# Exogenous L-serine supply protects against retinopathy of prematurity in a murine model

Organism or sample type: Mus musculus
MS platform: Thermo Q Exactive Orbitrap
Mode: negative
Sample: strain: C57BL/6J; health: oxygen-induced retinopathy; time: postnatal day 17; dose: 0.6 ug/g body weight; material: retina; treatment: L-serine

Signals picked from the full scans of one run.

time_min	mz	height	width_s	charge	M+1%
16.25	147.0284	2.9e4	11	-	-
16.25	197.9925	1.8e4	50	-	-
16.25	204.9119	1.2e4	50	-	-
16.29	166.0529	3.5e4	48	-	-
16.31	178.9823	2.9e4	48	-	-
16.34	184.9929	1.1e4	52	-	-
16.36	293.8899	1.9e4	47	-	-
16.36	167.9819	1.8e4	52	-	-
16.36	162.9586	1.5e4	50	-	-
16.36	198.9897	1.3e4	53	-	-
16.41	155.9455	8.3e4	48	-	-
16.41	310.9008	6.7e4	48	-	-
16.41	233.9229	4.0e4	47	-	-
16.41	256.9599	2.6e4	47	-	-
16.41	221.0294	2.4e4	50	-	-
16.41	222.9136	2.0e4	53	-	-
16.41	134.0346	1.6e4	23	-	-
16.41	304.9266	1.5e4	42	-	-
16.43	174.9533	1.1e5	48	-	-
16.43	132.0553	3.6e4	26	-	-
16.43	131.0349	2.8e4	12	-	-
16.43	234.9201	2.8e4	46	-	-
16.43	121.0505	2.7e4	25	-	-
16.43	163.0611	2.3e4	22	-	-
16.43	122.0345	2.3e4	11	-	-
16.43	136.0502	1.8e4	28	-	-
16.43	130.0396	1.6e4	25	-	-
16.43	244.9598	1.6e4	52	-	-
16.43	133.0505	1.6e4	21	-	-
16.43	92.0241	1.6e4	26	-	-
16.43	234.9311	1.5e4	51	-	-
16.43	171.0663	1.5e4	23	-	-
16.43	159.0662	1.4e4	22	-	-
16.43	186.0771	1.4e4	20	-	-
16.43	157.0505	1.4e4	17	-	-
16.43	210.9124	1.4e4	51	-	-
16.43	90.0085	1.3e4	26	-	-
16.43	176.9278	1.3e4	51	-	-
16.45	228.9141	1.8e4	52	-	-
16.45	120.0553	1.6e4	22	-	-
